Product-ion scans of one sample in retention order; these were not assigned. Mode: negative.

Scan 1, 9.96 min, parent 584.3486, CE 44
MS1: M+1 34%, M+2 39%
109.9517, 12
112.0796, 13
137.9261, 13
143.9908, 16
145.0466, 12
152.9930, 35
168.0439, 35
214.9880, 18
224.0693, 117
225.0693, 26
228.2038, 13
229.0092, 12
242.0798, 40
252.9892, 17
290.1141, 17
291.9924, 27
299.2812, 12
304.9584, 14
307.2669, 17
309.2799, 999
310.2286, 26
310.2795, 176
311.2949, 230
312.2983, 41
320.0083, 15
330.9558, 24
334.9872, 12
350.9845, 21
356.9839, 12
364.9821, 14
402.9846, 16
438.9803, 14
457.9658, 14
464.9684, 26
504.9491, 13
534.3460, 13

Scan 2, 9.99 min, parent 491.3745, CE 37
101.0245, 225
121.9970, 287
140.0117, 346
152.9941, 201
168.0426, 999
196.0387, 529
206.1562, 307
223.1728, 187
224.0687, 188
225.2216, 334
233.0692, 193
241.1789, 441
249.1852, 881
250.1872, 187
250.9927, 205
260.9817, 198
267.1933, 318
267.2628, 283
268.1985, 210
269.2497, 303
271.2261, 363
291.2500, 214
295.2168, 221
295.3014, 250
307.2622, 450
329.0078, 248
333.3087, 189
377.3139, 373
405.2726, 400
406.2782, 212
419.3531, 207
447.3818, 348
449.4002, 579
457.3660, 247
473.3680, 290
475.3793, 384

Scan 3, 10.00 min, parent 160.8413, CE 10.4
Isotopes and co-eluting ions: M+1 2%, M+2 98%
118.0173, 305
119.0485, 650
160.8414, 999

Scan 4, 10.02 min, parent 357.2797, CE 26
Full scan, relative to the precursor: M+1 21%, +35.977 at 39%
163.0016, 719
166.9904, 313
177.1664, 309
178.9928, 344
182.9884, 850
184.9854, 361
192.9872, 430
201.9747, 294
204.9889, 878
207.2071, 736
213.0158, 470
219.1409, 392
224.9850, 322
226.9960, 643
238.0707, 344
241.1809, 315
244.9539, 303
252.9840, 353
254.9784, 487
256.9832, 344
258.9875, 301
261.0071, 287
276.9846, 587
277.9828, 343
278.9998, 336
285.1924, 357
290.9738, 528
296.9783, 364
310.9830, 350
310.9952, 356
318.9303, 337
321.0176, 383
338.9881, 721
339.1583, 539
340.9827, 999
357.2786, 460

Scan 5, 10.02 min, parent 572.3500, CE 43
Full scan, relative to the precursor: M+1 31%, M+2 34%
152.9944, 55
168.0436, 38
169.0479, 22
171.1379, 16
181.0060, 16
194.9836, 16
196.0134, 22
223.1673, 19
224.0687, 103
245.1944, 16
247.0847, 17
255.2288, 14
279.2331, 23
280.9744, 13
296.9950, 16
297.2794, 999
298.2820, 175
299.2530, 20
302.9934, 16
315.2445, 30
316.9618, 15
327.0022, 16
330.9701, 13
333.2978, 13
340.9872, 24
349.9734, 16
373.3428, 14
380.9868, 14
411.0242, 15
449.2751, 14
501.3951, 38
519.3983, 14
520.3533, 14
522.3994, 13
523.3839, 13
537.4138, 28

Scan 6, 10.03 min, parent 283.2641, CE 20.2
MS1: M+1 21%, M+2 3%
116.9945, 67
119.9963, 46
135.8563, 54
136.9859, 68
137.9503, 62
138.9992, 74
150.9810, 72
154.9803, 38
156.9859, 43
164.9654, 52
166.9917, 29
170.9852, 31
177.0112, 43
182.9837, 43
185.0225, 31
197.0251, 15
212.9838, 75
215.0591, 43
216.9897, 140
218.9948, 33
221.0025, 51
234.9813, 56
237.0085, 106
238.2536, 21
238.9855, 23
239.0301, 62
244.9868, 148
245.1918, 36
246.9799, 35
246.9977, 97
263.0006, 28
264.9734, 24
264.9934, 103
266.9883, 160
274.9650, 22
283.2632, 999

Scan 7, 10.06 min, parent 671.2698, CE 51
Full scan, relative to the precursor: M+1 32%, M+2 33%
175.1054, 539
205.1598, 559
251.9849, 592
278.2610, 272
283.0912, 697
288.9861, 999
300.9821, 539
311.0075, 637
321.0100, 414
322.0027, 570
348.0263, 303
352.9807, 523
363.2372, 328
377.1814, 143
397.0061, 698
420.9741, 856
468.9755, 492
514.9674, 433
577.3467, 322

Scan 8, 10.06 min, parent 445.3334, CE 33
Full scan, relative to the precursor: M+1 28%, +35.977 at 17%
108.9879, 392
127.0708, 427
149.0943, 354
153.1090, 510
162.8329, 447
165.1124, 314
203.1404, 590
205.1568, 344
253.2188, 229
256.9079, 430
264.9883, 237
277.2176, 235
279.2203, 245
281.2544, 553
282.9980, 386
290.9783, 324
293.2457, 258
329.3105, 230
352.9807, 329
366.3461, 419
368.9711, 388
375.3302, 212
377.9869, 339
385.3510, 268
386.3525, 319
387.3604, 551
401.2845, 335
401.3393, 786
403.3568, 999
404.3566, 389
410.2986, 319
425.0057, 344
427.2627, 344
429.3399, 572
430.3414, 225
431.3595, 471

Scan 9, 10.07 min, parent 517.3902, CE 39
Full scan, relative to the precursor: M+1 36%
101.0236, 220
109.0645, 341
113.0959, 777
115.0404, 709
120.0575, 252
168.0421, 247
171.1011, 999
183.1014, 220
195.1045, 220
195.1746, 336
196.0361, 534
223.1349, 401
229.0204, 254
241.0134, 267
265.0130, 226
277.2172, 488
295.2305, 262
317.2841, 333
321.3098, 332
322.1528, 262
324.0042, 219
357.3130, 295
359.2946, 276
388.3268, 230
443.2365, 219
455.3906, 398
457.4085, 265
475.4131, 371
483.3900, 274
485.4008, 507
499.3736, 576
500.3107, 267
500.3754, 434
501.3890, 477
502.3982, 645
517.3877, 780

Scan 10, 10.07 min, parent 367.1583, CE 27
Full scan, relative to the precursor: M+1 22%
115.0780, 36
145.0100, 53
147.0222, 34
159.0292, 70
162.1449, 92
174.9810, 50
176.0192, 86
182.9836, 33
186.9981, 103
205.1621, 48
205.9959, 51
206.1508, 55
220.9871, 68
225.0549, 47
234.9979, 73
239.0067, 31
239.0749, 49
240.0793, 44
240.9867, 66
250.9964, 48
266.9846, 75
280.9808, 53
298.9738, 31
307.9692, 42
309.0002, 129
310.1415, 30
311.0139, 36
318.9737, 69
323.3347, 35
326.9718, 79
328.9914, 50
346.9937, 33
348.9899, 50
350.9898, 67
351.3275, 92
367.1578, 999

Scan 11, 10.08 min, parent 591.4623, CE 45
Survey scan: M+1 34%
113.0596, 184
113.0929, 199
139.1113, 157
141.1259, 187
171.1001, 590
185.1180, 218
200.1058, 156
201.1125, 999
211.1334, 611
276.9656, 140
277.2179, 617
279.2324, 313
295.2239, 224
297.2407, 211
309.2742, 222
313.2364, 400
314.2347, 152
315.2506, 174
371.3064, 148
372.3349, 235
389.3414, 228
415.3158, 153
511.4481, 150
531.4690, 190
555.4435, 407
556.4421, 259
557.3680, 211
557.4164, 183
557.4597, 495
558.4628, 182
573.4009, 154
573.4547, 599
574.4587, 303
575.4655, 472
576.4727, 307
591.4629, 587

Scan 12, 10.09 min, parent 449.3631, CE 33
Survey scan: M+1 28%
111.0794, 226
125.0959, 131
127.0734, 205
140.9919, 120
142.0918, 146
167.1032, 116
171.0076, 175
171.1014, 139
186.8389, 183
255.0029, 159
255.2315, 398
281.2493, 246
283.2622, 244
292.9715, 130
294.9843, 141
298.9787, 145
328.9821, 123
356.9762, 161
377.3458, 192
377.9665, 134
387.3610, 585
388.3628, 105
389.3768, 155
393.2131, 111
405.3755, 843
406.3793, 248
407.3487, 229
407.3877, 175
411.3698, 113
413.3388, 194
414.3446, 113
431.3517, 999
432.3589, 587
433.3619, 380
434.3737, 357
449.3636, 532

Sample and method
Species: Homo sapiens
MS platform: Agilent 6550 QTOF
Study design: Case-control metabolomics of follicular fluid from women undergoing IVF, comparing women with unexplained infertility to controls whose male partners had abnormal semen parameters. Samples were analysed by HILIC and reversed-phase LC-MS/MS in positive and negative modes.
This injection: clinical group: unexplained infertility; method: RPLC negative mode; material: follicular fluid; fertility status: UI; sample source: Follicular fluid
Project: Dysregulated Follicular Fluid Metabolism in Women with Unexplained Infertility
